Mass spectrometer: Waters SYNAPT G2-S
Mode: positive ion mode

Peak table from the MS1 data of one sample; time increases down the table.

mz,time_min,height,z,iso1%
228.123,1.32,1.1e3,-,-
270.095,1.32,1.1e3,-,-
411.188,1.32,1.0e3,-,-
170.093,1.32,9.6e2,-,-
309.090,1.32,8.7e2,-,-
297.168,1.32,8.7e2,-,-
112.039,1.32,7.9e2,-,-
178.098,1.32,7.6e2,-,-
152.082,1.32,7.5e2,-,-
231.080,1.32,7.4e2,-,-
269.152,1.32,7.3e2,-,-
170.117,1.32,7.3e2,-,-
365.106,1.32,6.5e2,-,-
387.199,1.32,5.8e2,-,-
291.119,1.32,5.7e2,-,-
309.166,1.32,5.6e2,-,-
279.170,1.32,4.9e2,-,-
170.081,1.33,2.2e3,-,-
329.156,1.33,2.1e3,-,-
305.087,1.33,2.0e3,-,-
248.126,1.33,1.9e3,-,-
233.092,1.33,1.6e3,-,-
270.077,1.33,1.6e3,-,-
211.108,1.33,1.6e3,-,-
310.077,1.33,1.5e3,-,-
267.134,1.33,1.5e3,-,-
151.123,1.33,1.4e3,-,-
173.092,1.33,1.4e3,-,-
186.088,1.33,1.2e3,-,-
324.058,1.33,1.2e3,-,-
295.151,1.33,1.2e3,-,-
467.060,1.33,1.1e3,-,-
251.138,1.33,1.1e3,-,-
429.133,1.33,1.0e3,-,-
237.135,1.33,9.8e2,-,-
172.097,1.33,9.6e2,-,-
131.068,1.33,8.8e2,-,-
252.107,1.33,8.5e2,-,-
140.034,1.33,8.3e2,-,-
134.027,1.33,8.3e2,-,-
111.044,1.33,8.1e2,-,-
290.118,1.33,7.9e2,-,-
246.109,1.33,7.6e2,-,-
185.100,1.33,7.4e2,-,-
269.080,1.33,6.8e2,-,-
322.128,1.33,6.7e2,-,-
327.193,1.33,6.5e2,-,-
168.077,1.33,6.3e2,-,-
283.107,1.33,6.3e2,-,-
271.046,1.33,6.2e2,-,-
249.109,1.33,6.2e2,-,-
439.190,1.33,6.1e2,-,-
279.157,1.33,6.1e2,-,-
283.124,1.33,6.0e2,-,-
228.160,1.33,6.0e2,-,-
345.152,1.33,5.9e2,-,-
216.103,1.33,5.8e2,-,-
447.093,1.33,5.8e2,-,-
192.066,1.33,5.3e2,-,-
161.070,1.33,5.1e2,-,-
231.140,1.33,5.1e2,-,-
222.113,1.33,5.0e2,-,-
127.123,1.33,4.9e2,-,-
234.086,1.33,4.8e2,-,-
263.138,1.33,4.6e2,-,-
372.237,1.35,2.5e3,-,-
257.113,1.35,2.0e3,-,-
244.117,1.35,2.0e3,-,-
123.079,1.35,1.6e3,-,-
210.076,1.35,1.4e3,-,-
138.055,1.35,1.4e3,-,-
249.069,1.35,1.2e3,-,-
245.128,1.35,1.1e3,-,-
445.112,1.35,9.8e2,-,-
143.082,1.35,9.8e2,-,-
154.061,1.35,9.1e2,-,-
200.091,1.35,8.8e2,-,-
167.081,1.35,7.5e2,-,-
240.086,1.35,6.9e2,-,-
294.169,1.35,6.8e2,-,-
215.103,1.35,6.2e2,-,-
223.091,1.35,5.9e2,-,-
207.149,1.35,5.5e2,-,-
168.102,1.35,5.4e2,-,-
119.035,1.35,5.0e2,-,-
172.144,1.35,5.0e2,-,-
435.091,1.35,4.9e2,-,-
279.133,1.35,4.6e2,-,-
256.154,1.35,4.4e2,-,-
111.091,1.35,4.3e2,-,-
146.081,1.38,1.1e3,-,-
279.093,1.38,8.3e2,-,-
159.008,1.38,7.7e2,-,-
397.164,1.38,7.2e2,-,-
170.059,1.38,5.3e2,-,-
194.154,1.38,4.9e2,-,-
158.118,1.38,4.3e2,-,-
147.092,1.40,1.1e3,-,-
235.133,1.40,1.0e3,-,-
305.303,1.40,7.9e2,-,-
